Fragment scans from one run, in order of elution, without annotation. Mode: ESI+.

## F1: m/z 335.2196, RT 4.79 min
120.0793 ... 101
149.0582 ... 196
150.0613 ... 190
168.9878 ... 131
207.0737 ... 143
237.1063 ... 125
251.0672 ... 119
267.8752 ... 113
279.2276 ... 89
289.2477 ... 125
294.0350 ... 143
299.2020 ... 125
316.3047 ... 143
317.2090 ... 95
333.1945 ... 214
335.2184 ... 1000

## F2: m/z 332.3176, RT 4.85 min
105.0323 ... 130
137.1242 ... 68
143.0468 ... 62
149.0603 ... 414
149.1358 ... 65
150.0614 ... 53
208.8973 ... 56
270.2756 ... 47
279.1992 ... 62
297.2104 ... 47
307.0212 ... 59
313.2605 ... 62
316.2790 ... 107
317.1611 ... 50
317.2849 ... 56
324.2354 ... 62
332.3159 ... 1000

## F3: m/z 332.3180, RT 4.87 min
95.0852 ... 96
105.0368 ... 44
106.0367 ... 52
142.1327 ... 44
149.0596 ... 403
150.0608 ... 68
169.1248 ... 46
174.9976 ... 46
176.9857 ... 157
225.2065 ... 50
251.2088 ... 54
252.1993 ... 50
259.1357 ... 50
269.0967 ... 52
270.2733 ... 61
277.1631 ... 63
292.0541 ... 46
332.3158 ... 1000

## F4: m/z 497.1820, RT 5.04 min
108.0443 ... 74
114.8758 ... 96
133.0941 ... 70
135.0762 ... 74
150.0234 ... 78
177.1081 ... 89
188.1142 ... 74
209.0670 ... 81
211.1332 ... 78
233.0765 ... 100
253.0400 ... 78
265.1554 ... 111
329.9744 ... 74
337.1092 ... 78
413.4834 ... 96
425.3358 ... 74
495.3012 ... 78
497.1776 ... 1000

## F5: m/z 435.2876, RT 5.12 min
93.0490 ... 83
119.0854 ... 302
121.0384 ... 219
122.0462 ... 79
135.0800 ... 132
142.1020 ... 76
183.0979 ... 87
209.1145 ... 91
220.1749 ... 79
262.1562 ... 94
282.1638 ... 79
287.1719 ... 87
357.0681 ... 98
393.1220 ... 79
398.3110 ... 87
399.2599 ... 83
417.2762 ... 125
435.2827 ... 1000

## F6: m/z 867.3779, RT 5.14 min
453.1658 ... 1000
454.1683 ... 288
455.1642 ... 167

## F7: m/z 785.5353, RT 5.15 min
268.2632 ... 975
269.2670 ... 199
371.3266 ... 1000
372.3298 ... 254

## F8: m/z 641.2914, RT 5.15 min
119.0865 ... 126
166.0339 ... 170
220.0628 ... 85
233.0761 ... 425
234.0779 ... 92
236.0833 ... 153
259.0463 ... 82
300.1076 ... 320
367.1522 ... 259
391.1052 ... 228
434.1825 ... 1000
434.6862 ... 561
435.1852 ... 167
437.1983 ... 109
471.1686 ... 180
514.3525 ... 85
625.3725 ... 88
641.2867 ... 428

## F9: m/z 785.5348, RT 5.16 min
268.2634 ... 1000
269.2653 ... 208
371.3261 ... 755
372.3292 ... 238

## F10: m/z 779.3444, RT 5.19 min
138.0899 ... 70
144.0402 ... 67
157.1237 ... 77
225.0308 ... 61
227.1234 ... 70
247.1418 ... 61
261.1787 ... 61
331.1384 ... 67
334.1772 ... 83
363.2107 ... 64
437.1930 ... 1000
437.7925 ... 64
438.1544 ... 77
438.1980 ... 172
439.1964 ... 134
580.6422 ... 73
654.9619 ... 67
709.2708 ... 93

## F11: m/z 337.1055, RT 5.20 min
125.0694 ... 41
179.1460 ... 50
210.0946 ... 48
226.1326 ... 54
257.2447 ... 41
275.1183 ... 41
279.0890 ... 35
282.0670 ... 56
295.1886 ... 52
297.0566 ... 41
301.2174 ... 45
315.1534 ... 37
335.0905 ... 37
335.1264 ... 41
335.2173 ... 320
337.1033 ... 1000

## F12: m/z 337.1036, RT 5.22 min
111.0827 ... 77
127.8642 ... 61
179.1061 ... 55
289.0619 ... 55
319.2252 ... 58
321.2246 ... 55
322.6944 ... 74
335.2201 ... 380
337.1032 ... 1000

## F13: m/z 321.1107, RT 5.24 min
105.0727 ... 64
115.0506 ... 47
129.9907 ... 45
137.0545 ... 47
151.0724 ... 50
177.1011 ... 54
184.1325 ... 52
191.1010 ... 45
213.0994 ... 47
237.1248 ... 47
254.1260 ... 61
267.1762 ... 47
275.1842 ... 47
279.0918 ... 43
279.8842 ... 47
305.1570 ... 50
319.1861 ... 111
321.1088 ... 1000

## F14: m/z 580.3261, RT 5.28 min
133.1033 ... 57
221.1170 ... 57
266.2094 ... 72
281.1862 ... 63
292.2004 ... 57
331.0623 ... 57
335.2135 ... 106
336.2009 ... 57
337.1034 ... 1000
337.2291 ... 52
338.1066 ... 144
338.3317 ... 69
339.3051 ... 75
383.2316 ... 57
389.2293 ... 66
559.3587 ... 55
578.3351 ... 55
580.3240 ... 63

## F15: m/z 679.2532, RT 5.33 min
117.0940 ... 41
337.1037 ... 707
338.1053 ... 176
338.1581 ... 41
345.1657 ... 42
365.1356 ... 1000
366.1418 ... 117
367.1431 ... 100
467.4950 ... 44
524.7027 ... 47

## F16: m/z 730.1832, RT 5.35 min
105.0331 ... 182
149.0580 ... 185
160.9913 ... 111
179.0013 ... 101
197.0111 ... 179
215.0239 ... 101
268.0446 ... 65
292.0849 ... 68
327.0518 ... 95
416.0657 ... 660
417.0634 ... 247
420.0531 ... 71
434.0742 ... 1000
435.0786 ... 283
436.0749 ... 79
457.0863 ... 71
533.1207 ... 73
603.8070 ... 62

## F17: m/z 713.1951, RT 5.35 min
105.0334 ... 105
147.0744 ... 61
149.0571 ... 145
160.9893 ... 108
179.0040 ... 115
197.0103 ... 84
215.0187 ... 119
267.0517 ... 68
268.0623 ... 80
269.0366 ... 84
307.1294 ... 59
337.0993 ... 77
398.0563 ... 59
399.0738 ... 1000
400.0780 ... 157
403.0760 ... 124
417.0849 ... 368
418.0917 ... 138

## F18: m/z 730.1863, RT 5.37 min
105.0344 ... 115
106.0347 ... 85
145.0991 ... 68
149.0609 ... 266
160.9909 ... 85
175.1029 ... 71
178.9984 ... 129
197.0103 ... 123
215.0217 ... 129
284.0729 ... 82
327.0501 ... 110
416.0638 ... 981
417.0666 ... 427
418.0503 ... 134
434.0744 ... 1000
435.0732 ... 181
436.0753 ... 121
730.1833 ... 71

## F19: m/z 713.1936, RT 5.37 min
105.0319 ... 73
149.0588 ... 248
150.0635 ... 115
160.9885 ... 100
179.0076 ... 133
185.0860 ... 76
197.0105 ... 272
198.0162 ... 112
215.0181 ... 109
260.2090 ... 73
289.2138 ... 69
297.1798 ... 69
337.0966 ... 100
399.0753 ... 1000
400.0789 ... 269
401.0905 ... 100
417.0836 ... 483
418.0915 ... 151

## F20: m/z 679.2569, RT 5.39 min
105.0318 ... 61
184.0622 ... 61
197.0082 ... 67
227.1291 ... 70
274.1888 ... 64
307.1604 ... 64
314.1231 ... 70
316.1262 ... 64
317.1006 ... 64
337.1036 ... 796
338.1091 ... 121
345.2098 ... 61
365.1345 ... 1000
366.1354 ... 236
366.6572 ... 64
368.1452 ... 64
599.4370 ... 83
677.4731 ... 67

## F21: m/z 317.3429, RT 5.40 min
105.0332 ... 192
149.0594 ... 1000
150.0623 ... 128

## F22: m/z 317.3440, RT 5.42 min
105.0339 ... 208
106.0374 ... 63
111.1188 ... 59
133.0963 ... 40
149.0597 ... 1000
150.0641 ... 184
155.1420 ... 75
245.2249 ... 110
263.2377 ... 52
264.2382 ... 46

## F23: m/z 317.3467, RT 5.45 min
105.0327 ... 384
106.0326 ... 86
113.0948 ... 143
119.0860 ... 98
145.0943 ... 75
149.0598 ... 1000
150.0620 ... 143
155.1040 ... 79
181.1576 ... 86
225.1797 ... 83
233.1917 ... 79
245.2418 ... 79
263.2337 ... 113
298.3131 ... 86
299.2742 ... 75
301.2118 ... 86
315.1671 ... 83
315.2059 ... 75

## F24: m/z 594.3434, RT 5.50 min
142.9384 ... 106
169.0808 ... 73
214.1336 ... 70
235.1601 ... 79
276.1710 ... 70
286.1451 ... 79
289.1427 ... 66
311.1275 ... 328
312.1332 ... 113
335.2197 ... 166
337.1044 ... 1000
338.1043 ... 142
403.3140 ... 79
513.6625 ... 70
527.4749 ... 76
539.3077 ... 73
561.2971 ... 70
568.2711 ... 70

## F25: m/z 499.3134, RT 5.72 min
141.1154 ... 80
173.0961 ... 94
184.0711 ... 77
193.0546 ... 80
199.1461 ... 77
238.1545 ... 80
253.1412 ... 84
311.0581 ... 70
311.1933 ... 129
367.1464 ... 73
401.7347 ... 73
429.2957 ... 84
437.0811 ... 70
442.1961 ... 87
445.1276 ... 84
479.3739 ... 73
496.2485 ... 87
499.3083 ... 1000

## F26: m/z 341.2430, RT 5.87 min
105.0326 ... 313
106.0348 ... 69
138.0874 ... 160
152.0656 ... 59
159.9249 ... 59
163.0757 ... 1000
164.0810 ... 121
170.1271 ... 49
302.1326 ... 49
322.1983 ... 47
338.6992 ... 67
339.1095 ... 42
339.1396 ... 52
341.2407 ... 172

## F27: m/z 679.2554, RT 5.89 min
105.0322 ... 47
147.1156 ... 47
153.9896 ... 45
189.0673 ... 51
317.1705 ... 93
318.2068 ... 51
319.2326 ... 45
335.1814 ... 49
337.1038 ... 1000
338.1069 ... 216
339.1109 ... 95
341.2404 ... 64
364.3335 ... 58
365.1339 ... 720
366.1387 ... 171
367.1438 ... 72
513.1140 ... 53
647.3979 ... 49

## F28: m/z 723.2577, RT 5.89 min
365.1320 ... 43
381.1093 ... 1000
382.1119 ... 153
383.1117 ... 59
385.2654 ... 286

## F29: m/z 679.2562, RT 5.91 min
91.0520 ... 46
143.0874 ... 44
149.0583 ... 46
195.0072 ... 50
245.1892 ... 46
276.1615 ... 42
337.1036 ... 1000
338.1055 ... 167
339.1086 ... 81
341.0745 ... 44
365.1335 ... 568
366.1385 ... 129
367.1352 ... 42
417.0694 ... 46
651.5524 ... 46
664.4758 ... 40
673.1033 ... 46
677.4380 ... 48

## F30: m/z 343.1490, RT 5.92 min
105.0331 ... 395
163.0748 ... 1000
164.0790 ... 213

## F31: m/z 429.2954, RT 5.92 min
138.0889 ... 48
141.0871 ... 51
149.0583 ... 63
182.1141 ... 137
184.1137 ... 51
195.0960 ... 58
196.0921 ... 142
291.7215 ... 56
293.2039 ... 66
295.2160 ... 53
309.2830 ... 53
318.8594 ... 53
325.1814 ... 61
403.2068 ... 51
408.2808 ... 66
410.3402 ... 68
427.2720 ... 73
429.2941 ... 1000

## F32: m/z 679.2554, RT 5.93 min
105.0340 ... 106
131.1107 ... 86
145.1016 ... 82
158.0722 ... 78
251.7325 ... 82
283.0898 ... 90
337.1034 ... 1000
337.2304 ... 82
338.1069 ... 180
365.1352 ... 727
366.1421 ... 155
367.1506 ... 114
403.2826 ... 82
460.3567 ... 82
549.1085 ... 82
636.2508 ... 86
641.3260 ... 90
677.4222 ... 127

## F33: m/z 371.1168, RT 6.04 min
105.0326 ... 919
106.0363 ... 244
136.9660 ... 81
163.0039 ... 78
163.0748 ... 1000
164.0770 ... 162
165.0745 ... 81
209.0094 ... 85
209.0324 ... 89
215.0161 ... 81
235.0026 ... 140
239.0103 ... 81
268.2560 ... 81
309.0898 ... 111
357.0517 ... 89
368.1451 ... 144
369.1170 ... 81
371.1141 ... 908

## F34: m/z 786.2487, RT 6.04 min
101.9475 ... 90
105.0332 ... 358
160.9889 ... 158
163.0768 ... 161
179.0008 ... 104
188.0241 ... 93
197.0122 ... 97
199.1937 ... 104
219.0355 ... 104
283.1196 ... 90
340.0667 ... 276
444.0937 ... 821
445.0999 ... 172
446.1054 ... 147
462.0214 ... 97
462.1073 ... 1000
463.1101 ... 358
786.2559 ... 100

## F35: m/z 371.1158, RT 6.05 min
105.0337 ... 539
106.0371 ... 118
163.0753 ... 1000
164.0788 ... 54
191.0103 ... 89
209.0211 ... 83
240.0267 ... 54
255.0204 ... 54
259.0878 ... 52
262.0307 ... 54
293.0310 ... 54
309.0975 ... 50
311.0651 ... 50
358.1960 ... 48
368.1424 ... 62
369.1148 ... 78
369.1513 ... 91
371.1145 ... 708

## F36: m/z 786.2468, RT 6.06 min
99.0853 ... 117
105.0344 ... 498
163.0749 ... 289
179.0021 ... 105
198.0170 ... 172
236.0208 ... 96
298.0270 ... 96
326.0566 ... 113
340.0681 ... 201
365.1381 ... 130
399.1089 ... 113
444.0978 ... 845
444.1549 ... 100
445.0991 ... 389
462.1055 ... 1000
463.1088 ... 448
464.1097 ... 109
786.2438 ... 130

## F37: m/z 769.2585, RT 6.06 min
105.0303 ... 113
215.0205 ... 83
237.0435 ... 73
265.0323 ... 83
303.1284 ... 89
305.0693 ... 113
365.1381 ... 159
367.1313 ... 86
425.0828 ... 159
427.1056 ... 1000
428.1108 ... 245
429.1181 ... 166
430.1154 ... 113
445.1141 ... 166
446.1110 ... 162
446.2272 ... 83
611.3538 ... 83
623.2385 ... 79

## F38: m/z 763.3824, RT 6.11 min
321.1411 ... 78
365.1351 ... 192
366.1399 ... 59
421.2312 ... 1000
422.2352 ... 190

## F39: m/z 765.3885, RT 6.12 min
146.9800 ... 82
221.0521 ... 101
321.1444 ... 105
322.1488 ... 49
365.1326 ... 340
366.1331 ... 84
421.2313 ... 1000
422.2360 ... 224
423.2344 ... 98
425.0976 ... 46
427.1048 ... 187
428.1172 ... 70

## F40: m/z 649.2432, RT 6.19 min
335.1243 ... 1000
336.1278 ... 216
337.1039 ... 372
338.1053 ... 112

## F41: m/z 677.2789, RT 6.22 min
105.0380 ... 110
145.1048 ... 122
182.0099 ... 103
185.0968 ... 91
264.0460 ... 84
269.1327 ... 80
305.1706 ... 95
337.1031 ... 323
338.0003 ... 95
343.2180 ... 95
365.1349 ... 1000
366.0197 ... 84
366.1356 ... 274
501.1856 ... 84
625.3994 ... 84
675.4514 ... 213
675.5062 ... 114
677.2819 ... 95

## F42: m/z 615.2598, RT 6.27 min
134.1028 ... 49
212.1337 ... 44
213.0208 ... 44
227.1995 ... 283
228.2032 ... 44
272.2302 ... 47
300.0794 ... 44
300.1724 ... 49
301.1425 ... 49
309.1986 ... 55
335.1258 ... 125
337.1033 ... 1000
338.1078 ... 239
339.1129 ... 89
388.3233 ... 47
597.4067 ... 66
598.4361 ... 59
613.3793 ... 61

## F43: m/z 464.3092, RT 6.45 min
95.0891 ... 126
99.0576 ... 103
107.0814 ... 98
117.0962 ... 112
181.9510 ... 89
261.1015 ... 89
265.2525 ... 103
362.7144 ... 89
371.2342 ... 89
422.2457 ... 89
453.3321 ... 103
462.2867 ... 131
464.3061 ... 1000

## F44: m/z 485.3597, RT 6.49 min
102.0678 ... 92
133.0863 ... 87
257.2444 ... 113
384.2305 ... 89
392.7401 ... 176
395.2271 ... 178
466.3777 ... 118
475.3382 ... 92
476.7880 ... 89
476.8444 ... 335
477.3405 ... 325
477.9695 ... 94
479.3230 ... 219
479.8221 ... 99
482.4070 ... 188
483.4051 ... 149
483.8563 ... 140
485.3540 ... 1000

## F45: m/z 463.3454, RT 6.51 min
133.0874 ... 125
177.1106 ... 176
213.2201 ... 122
230.1537 ... 142
265.1610 ... 135
362.2151 ... 115
371.2383 ... 135
373.2099 ... 206
446.3178 ... 122
453.8194 ... 139
454.8300 ... 1000
455.3309 ... 628
455.8295 ... 291
457.3056 ... 567
457.8071 ... 385
458.3091 ... 122
461.8360 ... 172
463.3413 ... 949

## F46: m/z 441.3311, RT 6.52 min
133.0872 ... 189
243.1498 ... 202
340.2103 ... 206
348.7160 ... 185
351.2022 ... 168
351.6989 ... 139
424.3025 ... 307
432.8169 ... 1000
433.3153 ... 517
433.8146 ... 240
434.8150 ... 181
435.2969 ... 706
435.7945 ... 458
436.2942 ... 189
438.3778 ... 126
439.3845 ... 130
439.8201 ... 500
441.3253 ... 979

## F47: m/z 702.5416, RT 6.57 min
133.0831 ... 57
135.0993 ... 37
163.0805 ... 36
195.0569 ... 36
206.1307 ... 39
221.1317 ... 62
233.0703 ... 33
271.2665 ... 60
315.2846 ... 53
365.1335 ... 93
391.2085 ... 43
514.1991 ... 36
544.9788 ... 37
605.4265 ... 197
606.4293 ... 37
634.0206 ... 34
685.5087 ... 390
702.5347 ... 1000

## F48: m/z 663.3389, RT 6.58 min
205.1300 ... 80
239.0915 ... 84
257.2477 ... 95
283.2677 ... 76
287.1533 ... 88
337.1030 ... 214
347.2298 ... 76
353.1603 ... 76
543.3838 ... 309
544.3847 ... 107
559.3961 ... 103
559.9088 ... 76
583.4482 ... 183
605.4174 ... 95
642.4791 ... 80
659.5162 ... 240
660.5224 ... 183
663.3334 ... 1000

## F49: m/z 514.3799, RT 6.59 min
127.1474 ... 96
133.0857 ... 298
146.0943 ... 89
221.1505 ... 86
257.2480 ... 99
406.2486 ... 127
415.2620 ... 86
415.7751 ... 86
417.2373 ... 86
495.3865 ... 394
496.3890 ... 106
505.8637 ... 308
506.3626 ... 257
508.3362 ... 127
509.3358 ... 86
512.4166 ... 805
512.4833 ... 113
514.3740 ... 1000

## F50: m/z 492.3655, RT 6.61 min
124.0841 ... 91
133.0896 ... 82
177.1099 ... 180
214.2269 ... 94
221.1356 ... 113
257.2491 ... 128
301.2712 ... 125
327.1981 ... 94
392.7519 ... 210
475.3539 ... 101
483.8482 ... 1000
483.9354 ... 88
484.3529 ... 250
484.8591 ... 183
486.8336 ... 113
487.3349 ... 131
490.3311 ... 119
492.3632 ... 814

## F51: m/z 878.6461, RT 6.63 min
117.0897 ... 53
177.1133 ... 51
178.0724 ... 55
221.1376 ... 47
267.0428 ... 44
271.2639 ... 44
277.0961 ... 99
319.2747 ... 44
413.1844 ... 85
476.1753 ... 47
583.1356 ... 57
767.2722 ... 47
781.5305 ... 125
782.5081 ... 72
821.4507 ... 57
861.6122 ... 118
862.6125 ... 53
878.6417 ... 1000

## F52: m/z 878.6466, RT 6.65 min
203.1360 ... 33
267.1632 ... 35
283.2622 ... 35
309.1762 ... 40
399.3055 ... 35
413.1920 ... 50
416.7322 ... 37
501.0613 ... 37
612.6230 ... 42
614.8789 ... 47
620.3337 ... 42
668.7565 ... 42
780.8302 ... 35
781.5172 ... 131
782.5127 ... 87
804.2705 ... 35
862.6279 ... 35
878.6398 ... 1000

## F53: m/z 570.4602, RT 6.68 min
127.1479 ... 88
133.0864 ... 210
177.1070 ... 144
183.2106 ... 64
221.1376 ... 191
252.1645 ... 54
265.1626 ... 71
283.1798 ... 56
315.2851 ... 60
337.1395 ... 54
346.2153 ... 56
371.2266 ... 408
372.2289 ... 60
465.3646 ... 64
553.4291 ... 689
554.4350 ... 410
555.4324 ... 56
570.4574 ... 1000

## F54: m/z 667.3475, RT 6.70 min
95.0871 ... 53
100.0355 ... 53
117.0854 ... 63
209.0668 ... 76
240.2330 ... 61
275.8672 ... 58
283.2675 ... 142
325.1987 ... 555
326.2053 ... 140
331.1671 ... 61
352.8278 ... 53
365.1349 ... 1000
366.1365 ... 200
582.3531 ... 53
608.2359 ... 61
663.4625 ... 502
664.4661 ... 839
665.4692 ... 350

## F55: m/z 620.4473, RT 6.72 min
133.0849 ... 157
177.1187 ... 69
207.0966 ... 60
211.1447 ... 69
219.0376 ... 60
238.1300 ... 63
249.1492 ... 66
255.2332 ... 60
283.2634 ... 192
327.1992 ... 69
384.1038 ... 60
395.2260 ... 74
468.6951 ... 60
595.3263 ... 60
600.4648 ... 113
618.4896 ... 91
618.9003 ... 69
620.4437 ... 1000

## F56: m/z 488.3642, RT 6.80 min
99.1150 ... 137
221.1378 ... 104
253.7870 ... 109
277.2197 ... 104
305.1500 ... 137
488.3646 ... 1000

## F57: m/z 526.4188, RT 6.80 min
89.0614 ... 103
133.0849 ... 216
177.1096 ... 145
183.2086 ... 177
212.9543 ... 94
221.1383 ... 119
271.2678 ... 84
283.1882 ... 84
310.1997 ... 145
315.2863 ... 119
327.2013 ... 535
328.1995 ... 168
465.3856 ... 100
509.4044 ... 1000
510.4036 ... 413
511.4130 ... 281
523.2604 ... 216
524.2563 ... 135

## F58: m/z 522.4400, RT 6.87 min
116.0723 ... 75
117.0919 ... 150
133.0852 ... 79
145.1234 ... 200
158.8631 ... 86
172.9497 ... 79
175.1346 ... 79
183.2147 ... 118
211.8793 ... 93
221.1405 ... 204
265.1614 ... 107
283.1848 ... 89
309.1924 ... 86
317.2249 ... 86
327.2025 ... 393
507.4860 ... 79
509.4025 ... 1000
515.3768 ... 82

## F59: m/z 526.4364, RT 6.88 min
127.1479 ... 44
133.0857 ... 106
134.0901 ... 58
177.1131 ... 119
178.1145 ... 39
183.2092 ... 83
221.1351 ... 46
240.1503 ... 39
271.2599 ... 80
283.1702 ... 46
315.2875 ... 72
327.2020 ... 510
328.2047 ... 122
329.2102 ... 40
509.4046 ... 877
510.4072 ... 302
511.4057 ... 37
526.4312 ... 1000

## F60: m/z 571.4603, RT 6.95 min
113.1350 ... 78
115.9565 ... 82
133.0860 ... 153
177.1099 ... 149
179.1166 ... 82
227.2379 ... 101
240.1468 ... 101
265.1585 ... 82
271.2613 ... 280
315.2918 ... 131
371.2228 ... 351
444.3392 ... 112
488.3655 ... 116
489.3632 ... 93
553.4279 ... 1000
554.4365 ... 377
555.4414 ... 93
571.4592 ... 552

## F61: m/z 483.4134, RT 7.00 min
89.0576 ... 71
107.9665 ... 125
125.1329 ... 84
133.0855 ... 232
134.0890 ... 84
151.1089 ... 71
177.1108 ... 121
183.2094 ... 118
221.1361 ... 77
227.2384 ... 115
239.1495 ... 74
266.8835 ... 67
272.2588 ... 77
283.1732 ... 333
315.2928 ... 155
465.3762 ... 1000
466.3799 ... 367
467.3841 ... 101

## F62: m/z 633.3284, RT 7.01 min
111.1139 ... 75
131.0704 ... 75
142.9373 ... 75
199.1234 ... 75
221.1345 ... 94
239.1064 ... 81
243.1476 ... 84
328.2679 ... 84
337.1039 ... 97
432.1980 ... 88
513.3715 ... 156
622.9393 ... 78
623.4504 ... 104
625.4125 ... 127
630.2308 ... 114
631.2386 ... 97
631.4510 ... 338
633.3255 ... 1000

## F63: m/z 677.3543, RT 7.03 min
149.0945 ... 78
199.0898 ... 90
207.0164 ... 90
239.0849 ... 246
243.1322 ... 97
274.9432 ... 82
289.0683 ... 82
311.2893 ... 78
316.1772 ... 86
337.1039 ... 321
365.1346 ... 444
557.3983 ... 328
558.4013 ... 131
575.4017 ... 160
576.4114 ... 104
577.4122 ... 101
599.4515 ... 86
677.3519 ... 1000

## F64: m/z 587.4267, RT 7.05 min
102.0677 ... 98
146.0923 ... 119
177.1134 ... 85
221.1407 ... 149
285.2716 ... 85
295.6943 ... 89
311.2496 ... 102
365.1368 ... 89
481.3087 ... 89
527.1924 ... 106
537.1265 ... 166
538.8604 ... 89
544.7191 ... 98
578.9154 ... 153
579.4155 ... 289
581.4232 ... 94
582.8959 ... 111
587.4224 ... 1000

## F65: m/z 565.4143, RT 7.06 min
133.0843 ... 162
158.9708 ... 72
308.2174 ... 69
338.1029 ... 90
371.7938 ... 72
416.3142 ... 72
438.3417 ... 78
512.3571 ... 69
514.3709 ... 72
516.8500 ... 101
517.3574 ... 121
520.3354 ... 69
528.3708 ... 81
556.8937 ... 159
557.4047 ... 350
559.3705 ... 98
560.4031 ... 98
565.4101 ... 1000

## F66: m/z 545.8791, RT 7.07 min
133.0852 ... 148
243.1448 ... 105
285.2805 ... 110
333.1945 ... 101
352.7571 ... 110
434.2594 ... 101
472.3481 ... 114
485.3080 ... 110
494.8368 ... 148
495.3517 ... 101
497.8355 ... 139
534.8834 ... 401
535.3909 ... 426
535.8838 ... 139
537.8618 ... 156
543.4000 ... 586
543.8995 ... 527
545.8736 ... 1000

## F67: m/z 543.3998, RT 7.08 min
113.1372 ... 70
133.0846 ... 87
135.0947 ... 66
196.0857 ... 56
270.7006 ... 63
483.8527 ... 61
492.3629 ... 122
494.8464 ... 160
495.3499 ... 77
497.3181 ... 108
517.7442 ... 66
534.8809 ... 427
535.3839 ... 228
535.8875 ... 96
536.3403 ... 56
537.3619 ... 167
537.8588 ... 101
543.3967 ... 1000

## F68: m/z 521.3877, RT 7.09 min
102.0685 ... 105
133.0863 ... 137
155.1759 ... 105
210.1146 ... 101
327.7497 ... 97
468.8413 ... 105
470.3467 ... 177
470.8569 ... 153
472.8271 ... 125
474.3549 ... 105
475.3008 ... 145
483.8566 ... 121
510.0013 ... 101
512.8767 ... 734
513.3741 ... 391
513.8776 ... 198
515.3397 ... 198
521.3854 ... 1000

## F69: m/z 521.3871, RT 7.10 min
120.0774 ... 64
133.0846 ... 156
161.1137 ... 64
327.7553 ... 67
371.7859 ... 106
406.2514 ... 78
417.2411 ... 117
417.7391 ... 70
470.8490 ... 111
472.8251 ... 142
504.3553 ... 67
512.8734 ... 443
513.3718 ... 240
513.8663 ... 92
515.3468 ... 281
515.8502 ... 368
516.3601 ... 125
521.3807 ... 1000

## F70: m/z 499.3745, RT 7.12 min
221.1379 ... 124
241.2513 ... 101
285.2758 ... 152
317.7024 ... 118
384.2387 ... 147
395.2287 ... 112
395.7221 ... 89
421.1917 ... 101
449.3409 ... 98
483.3393 ... 98
490.8573 ... 808
491.3581 ... 624
491.8599 ... 195
493.3343 ... 405
493.3786 ... 126
493.8418 ... 351
497.3507 ... 95
499.3699 ... 1000

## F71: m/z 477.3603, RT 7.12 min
133.0871 ... 161
177.1093 ... 125
210.1119 ... 89
260.9731 ... 79
262.1307 ... 82
265.1652 ... 82
285.2806 ... 111
370.7404 ... 89
370.8284 ... 92
431.2821 ... 79
460.3377 ... 125
468.8440 ... 1000
469.3465 ... 354
469.8475 ... 289
471.3208 ... 656
471.8244 ... 351
474.9574 ... 89
477.3584 ... 597

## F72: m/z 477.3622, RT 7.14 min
124.0842 ... 142
133.0852 ... 119
232.1276 ... 80
254.1394 ... 74
286.2817 ... 77
305.7512 ... 77
329.3047 ... 82
370.7350 ... 94
371.2368 ... 108
373.2182 ... 125
460.3263 ... 91
468.8459 ... 1000
469.3478 ... 847
469.8456 ... 463
471.3200 ... 542
471.8294 ... 250
472.3214 ... 99
477.3586 ... 628

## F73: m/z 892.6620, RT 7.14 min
163.0730 ... 53
241.1216 ... 72
405.2373 ... 53
470.1384 ... 51
474.7797 ... 51
502.3439 ... 64
550.4371 ... 53
561.3355 ... 61
570.9813 ... 56
581.0399 ... 64
875.6416 ... 48
876.6393 ... 35
892.6570 ... 1000

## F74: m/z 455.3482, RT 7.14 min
155.1017 ... 100
177.1161 ... 125
179.1035 ... 93
199.1266 ... 83
232.1252 ... 86
285.2885 ... 97
333.1802 ... 128
340.2031 ... 246
348.7210 ... 152
352.2010 ... 83
377.2072 ... 83
436.8029 ... 86
446.8311 ... 1000
447.3296 ... 439
447.8358 ... 183
449.3081 ... 232
449.8079 ... 256
455.3450 ... 481

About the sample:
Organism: Homo sapiens
Instrument: maXis
Material: skin swab
Data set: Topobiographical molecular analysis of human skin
